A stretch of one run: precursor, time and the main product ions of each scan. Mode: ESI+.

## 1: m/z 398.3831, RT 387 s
strong (>30%): 309.2760 310.3132
medium (5-30%): 97.0639 115.0358 159.1986 184.0739 188.1053 189.0920 211.0257 211.1588 225.1068 227.1298 238.7377 240.2407 267.1105 283.2624 296.2977 297.3229 299.1685 300.2400 308.9788 310.2919 322.2471 328.0605 352.1740 370.7579 377.1695 377.6760 396.2872 396.3457

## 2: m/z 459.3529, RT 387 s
strong (>30%): 115.8590 126.9876 132.1135 136.1190 145.0228 149.0869 153.0986 154.1198 161.0874 167.0934 169.1241 179.1632 219.1157 227.0668 232.1208 283.0882 284.1205 302.1465 315.7142 333.1337 344.2233 359.1925 371.1949 395.2490 397.2932 414.2053 422.6932 440.3700 442.3350 442.3643 447.8899 452.2724 456.9485 457.2208 457.2703 457.7997

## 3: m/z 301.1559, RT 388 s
strong (>30%): 78.0193 123.0757 123.1198 125.0952 136.1028 137.1403 166.9725 171.0994 245.2171 247.2376 265.9701 271.1786 284.2682 285.2408 286.1840 299.3442
medium (5-30%): 116.1055 192.1695

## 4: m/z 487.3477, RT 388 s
strong (>30%): 407.3320 485.2888 485.3347 485.7865
medium (5-30%): 105.0733 107.0841 141.0860 152.1055 155.0973 165.0724 178.1099 181.1131 199.0947 208.1590 213.2229 222.9770 232.1208 239.1458 239.2208 243.1336 254.0778 257.2374 258.2505 286.1133 334.1552 366.2157 383.1602 395.3124 408.3447 424.3316 425.1914 433.4772 445.2321 457.2464 467.3490 471.7952

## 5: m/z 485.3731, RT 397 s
strong (>30%): 133.0821 291.2318 359.2024
medium (5-30%): 111.0704 121.0649 123.0778 125.0884 145.0180 147.0819 149.0819 155.0922 177.1125 188.0970 210.1203 232.1297 240.1634 243.1427 247.2100 271.1555 291.9935 316.2163 316.3013 335.2560 395.2077 407.1715 444.0735 446.2756 446.7805 454.2762 469.3214 471.6608 482.2963 482.3252 483.3108 483.3524 483.8141

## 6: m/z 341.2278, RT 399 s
strong (>30%): 106.0590 117.0532 204.0137 213.0922 213.1620 228.0607 239.2425 268.9646 280.1905 285.1616 296.2809 297.2099 322.2330 338.9931 339.1946 339.3449
medium (5-30%): 259.0540 271.1526 282.2654 282.7303 283.7787 287.6978 287.8068 298.1748 303.1855 319.2107 322.7262 339.2350

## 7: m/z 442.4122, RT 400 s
strong (>30%): 93.0669 99.0425 107.0882 111.1167 117.0898 132.0998 133.0819 159.1159 165.0955 166.0840 188.1000 189.0429 191.1089 193.1143 239.1779 252.2161 265.1368 265.1595 291.2361 309.2770 310.2023 310.2834 315.1721 323.2305 326.9299 327.0847 351.1986 373.2032 385.1971 386.2251 389.7374 435.3066 436.3078 439.2893 439.3620

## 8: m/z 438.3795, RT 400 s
strong (>30%): 124.0779 131.9535 132.0038 132.1090 133.0993 136.0448 137.0664 174.1037 188.1055 209.9633 210.1191 211.1126 215.1015 239.1501 240.1298 264.0652 269.2029 276.1533 280.2313 281.9177 285.1683 285.6861 292.1572 309.2699 315.1717 322.2223 342.7408 356.2792 392.1653 417.1269 421.3546 422.3560 430.3423 435.7510 435.7776 436.3619

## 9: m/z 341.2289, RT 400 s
strong (>30%): 91.0505 105.0326 106.9524 121.0967 123.0426 125.0953 151.1082 163.0714 172.9188 173.0248 240.2354 253.1588 253.2443 270.9691 278.2739 285.1111 296.2055 309.2625 311.3027 338.8685 339.2679 339.3376
medium (5-30%): 285.7937 297.2442 309.0245 309.0525

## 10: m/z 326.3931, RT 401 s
strong (>30%): 97.0757 107.0800 107.1232 141.1025 176.8532 186.2132 193.0782 207.2355 223.1345 265.1431 278.2140 279.2540 285.2790 293.2841 299.1204 303.1264 309.1748 315.0110

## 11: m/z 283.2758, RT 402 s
strong (>30%): 99.0424 121.1054 173.1543 181.1586 222.1279 240.1474 252.1433 258.9994 263.1636 266.1389 281.1362
medium (5-30%): 226.2280 243.2267

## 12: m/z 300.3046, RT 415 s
strong (>30%): 97.0639 109.1014 119.0793 131.8666 147.1169 151.1179 151.1473 155.1345 163.1476 170.1636 178.1631 197.1479 199.9549 200.1520 221.1857 225.1606 235.2391 236.2352 239.1500 239.2338 245.2327 257.0685 257.2408 264.2333 274.8748 282.1883 282.2786 283.2711 284.1508 284.2615 297.2818 298.2399 298.2708 298.3568
medium (5-30%): 218.7594

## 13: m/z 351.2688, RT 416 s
strong (>30%): 133.0828 165.0186 189.0125 189.0426 193.9446 197.8665 198.1578 211.1008 214.0575 236.1677 249.2127 278.9978 299.2923 308.1874 310.1271 311.8925 333.3878 335.2873 349.1142 349.1863 349.2741
medium (5-30%): 174.9763 287.6974 338.6739

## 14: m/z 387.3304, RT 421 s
strong (>30%): 86.0101 107.0676 131.0684 189.0208 239.2326 257.2440 259.1531 268.1523 275.1982 277.1329 299.2511 313.2755 333.2027 342.7516 346.2608 348.7538 350.3538 353.3664 360.0606 371.3061 385.1769 385.2906
medium (5-30%): 315.7142 326.2068

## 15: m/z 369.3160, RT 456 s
strong (>30%): 131.0810 207.1028 367.2787
medium (5-30%): 92.9609 155.8559 193.2239 203.0162 222.9819 223.8833 226.8829 240.0484 287.2003 307.0285 308.2677 311.0413 311.1501 313.2036 325.2033 326.3060 326.3743 331.3946 332.3372 356.3527 363.0485 365.7762 366.9418 367.1935 367.3294

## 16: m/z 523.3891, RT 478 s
strong (>30%): 521.3411
medium (5-30%): 95.0470 262.0281 263.1633 273.0659 294.2080 311.2872 312.3002 323.2192 339.3003 383.3005 411.7338 414.1724 421.8708 430.2838 441.0087 441.3306 459.7771 463.2530 469.2131 475.4717 477.4526 484.9527 486.3912 488.3199 489.2879 490.3054 491.7342 503.1591 505.9620 511.6137 514.4535 518.8958 519.5863 519.7075 521.0513

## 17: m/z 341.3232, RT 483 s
strong (>30%): 95.0839 98.9710 111.1165 116.9927 176.0625 213.9875 223.2086 266.2847 267.3216 293.0690 302.2188 308.9540 333.1950 339.1610 339.2783
medium (5-30%): 270.2385

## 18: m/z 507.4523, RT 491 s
strong (>30%): 111.1157 133.0838 177.1106 221.1365 239.1461 269.2808 272.1927 283.1718 284.1731 311.2905 333.2132 358.3402 441.0045 505.3408
medium (5-30%): 97.1005 113.0231 128.9642 132.9863 141.1695 169.1967 173.0938 178.1121 200.1292 207.1750 209.1160 232.1266 250.1746 251.1863 253.1774 287.7884 294.2072 294.7050 312.3001 314.3160 368.9586 477.1917

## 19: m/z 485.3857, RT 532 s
strong (>30%): 135.0018 137.0700 184.2382 187.0337 210.7767 254.1152 257.2529 287.1436 307.2280 318.1368 331.3337 359.0409 388.2172 401.9669 405.7263 425.3570 451.8355 473.6762 475.4581 479.6505 482.4135 483.2094 483.2575 483.2881 483.3625

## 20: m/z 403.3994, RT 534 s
strong (>30%): 107.0654 133.0858 151.0960 153.1108 226.9496 265.9632 270.9849 291.1133 318.2224 330.7438 341.3415 341.3746 349.1103 363.6566 373.8717 386.3886
medium (5-30%): 152.0930 338.6737 361.2507

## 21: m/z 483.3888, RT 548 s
strong (>30%): 135.0071 242.1812 271.2123 300.2186 481.2655 481.3038 481.3919
medium (5-30%): 91.0996 198.2303 208.2016 239.9009 242.2029 252.9839 262.0245 273.1906 280.2685 305.1664 359.0241 367.1255 381.3466 389.1706 395.3114 397.9709 400.0898 425.3190 433.2813 436.9219 442.2835 442.3214 443.3307 471.9366 481.3572 481.3756 481.5527

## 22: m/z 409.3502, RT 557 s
strong (>30%): 109.1376 135.0471 146.9666 203.0598 217.8566 224.7618 262.1009 263.9765 271.0706 287.1673 315.9805 343.9636 350.3163 358.0480 367.3275 370.3437 371.3173 374.7503 407.3424 407.4853 407.6920
medium (5-30%): 132.0797 184.9496

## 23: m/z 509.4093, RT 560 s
strong (>30%): 131.1062 135.0012 149.0135 203.1724 235.1315 257.2498 270.9746 272.7301 286.9680 287.9702 312.9893 353.1072 381.2958 397.2325 425.3146 437.9955 440.1432 472.8360 499.0596 501.9580 505.3345 506.4168 506.8164 507.1973 507.2745 507.3209 507.4797

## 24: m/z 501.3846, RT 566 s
strong (>30%): 362.9158 498.4206 499.3578
medium (5-30%): 88.9789 158.9585 158.9846 214.9488 226.9518 227.1260 228.9532 233.1641 249.1931 290.1625 294.9236 307.7266 309.9789 323.0895 348.9978 418.9113 430.9133 431.9023 437.2375 453.3633 498.4637 499.2011

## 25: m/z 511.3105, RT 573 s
strong (>30%): 142.9373 469.3152
medium (5-30%): 109.1030 121.0961 142.8329 144.9300 236.2373 256.9621 270.3130 270.9792 296.8997 296.9272 309.9789 313.3235 315.0132 325.6809 382.9760 396.8237 447.3660 447.6901 469.3669 471.3394 479.3311 480.3473 480.8578 496.9983 507.7975 508.3415 509.2565 509.3773

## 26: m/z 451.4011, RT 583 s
strong (>30%): 122.9584 129.0409 135.0021 156.9464 178.1812 193.9526 247.0242 261.1265 270.3200 270.9797 315.0013 315.0632 315.9964 346.8528 381.2883 381.3173 382.2916 383.2961 383.9666 410.8655 413.1802 414.4190 446.2940 448.8244 449.1828 449.2461 449.3684
medium (5-30%): 413.2450

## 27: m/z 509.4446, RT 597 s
strong (>30%): 142.9401 156.0798 218.0352 276.9896 286.9343 309.9826 316.0047 394.9946 429.1689 451.7844 506.3773 507.3244 507.8025
medium (5-30%): 132.1336 150.9707 158.0501 254.8548 270.9713 299.9943 304.9645 336.9283 377.1837 394.8918 424.1743 467.3517 469.3242 495.2390 501.3918 505.5760

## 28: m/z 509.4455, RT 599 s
strong (>30%): 132.9952 134.9995 315.0100 392.8814 398.9281 507.1212 507.3138 507.3261 507.6681 507.8021
medium (5-30%): 125.0147 226.9492 239.9655 270.9779 308.0691 320.7652 325.8968 330.0415 371.7845 382.0423 435.2386 439.1459 441.0163 453.7791 467.3777 502.3996 506.2342 507.3962

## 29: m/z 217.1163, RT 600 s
strong (>30%): 107.9651 150.0163 170.0828
medium (5-30%): 135.8496

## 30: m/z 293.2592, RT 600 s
strong (>30%): 158.9599 160.1300
medium (5-30%): 88.9171 97.0618 161.1373 162.1372 218.0973 226.9406 291.1607
weak (<5%): 274.2082

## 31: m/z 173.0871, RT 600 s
strong (>30%): 125.1329 142.0613
medium (5-30%): 156.0751

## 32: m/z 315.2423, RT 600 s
strong (>30%): 83.9863 134.9997

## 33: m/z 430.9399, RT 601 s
strong (>30%): 226.9513
medium (5-30%): 158.9689 226.9797 229.9094 231.0636 294.9474 297.9853 364.8797 373.2295 387.2694 421.2538 428.2393 428.3045 429.3268

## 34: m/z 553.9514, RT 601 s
strong (>30%): 197.0694 254.1441 256.9661 285.2081 326.1418 351.0392 359.0262 361.1335 373.2487 418.9125 429.3266 483.9628 488.3024 509.4140 511.2942 512.3837 526.8961 528.6014 550.3673 550.4420 551.3094 551.3290 551.3372 551.3734 551.5117 551.6099 552.3643 552.4001

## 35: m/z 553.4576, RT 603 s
strong (>30%): 134.9994 158.9697 236.2222 273.1904 377.2959 484.3515 509.4048 550.3848 551.3474
medium (5-30%): 106.9581 197.9780 226.9462 263.9187 265.9595 270.9713 292.9560 300.9810 301.3470 313.3520 377.9727 388.2365 402.2220 444.3576 451.3784 484.2945 486.9522 488.1255 550.6183 551.6227

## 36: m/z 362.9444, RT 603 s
strong (>30%): 138.0385 158.9628 162.0508 226.9495 227.9487 361.1456
medium (5-30%): 90.9745 275.1214 293.0889 302.2148 360.3668 361.0647 361.0912 361.1176

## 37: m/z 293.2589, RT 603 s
strong (>30%): 160.1313
medium (5-30%): 114.1322 157.0435 158.9624 161.1347 226.9582 227.2851 273.2249

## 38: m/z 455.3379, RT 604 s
strong (>30%): 135.0064 142.1702 178.2182 252.8888 270.9746 313.1916 413.1799 447.7874 452.5165
medium (5-30%): 452.8044

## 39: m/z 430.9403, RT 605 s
strong (>30%): 226.9512
medium (5-30%): 147.1149 173.0331 214.9663 222.1834 227.2310 229.7549 296.0500 305.0825 362.9273 362.9691 363.3369 387.1156 428.7400 429.3120 429.3748

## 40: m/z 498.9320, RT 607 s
strong (>30%): 226.9515 362.9284 497.4113
medium (5-30%): 133.0732 158.9617 163.9640 206.9426 226.2541 227.9516 294.9383 298.3282 363.9290 388.8326 452.0592 464.8381 466.8225 496.3422 497.3181 497.3536

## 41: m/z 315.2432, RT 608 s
strong (>30%): 100.9507 121.1470 177.0788 215.0585 227.1040 237.1826 255.0445 305.0649 311.2766 313.1826 313.2107

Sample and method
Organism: Homo sapiens
Acquired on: maXis
Preparation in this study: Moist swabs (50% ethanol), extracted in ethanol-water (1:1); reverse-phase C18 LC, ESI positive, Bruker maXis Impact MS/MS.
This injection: method: electrospray ionization (positive), C18 reverse phase, maXis Impact; material: skin swab; extract: ethanol-water (1:1); clinical group: healthy
Project: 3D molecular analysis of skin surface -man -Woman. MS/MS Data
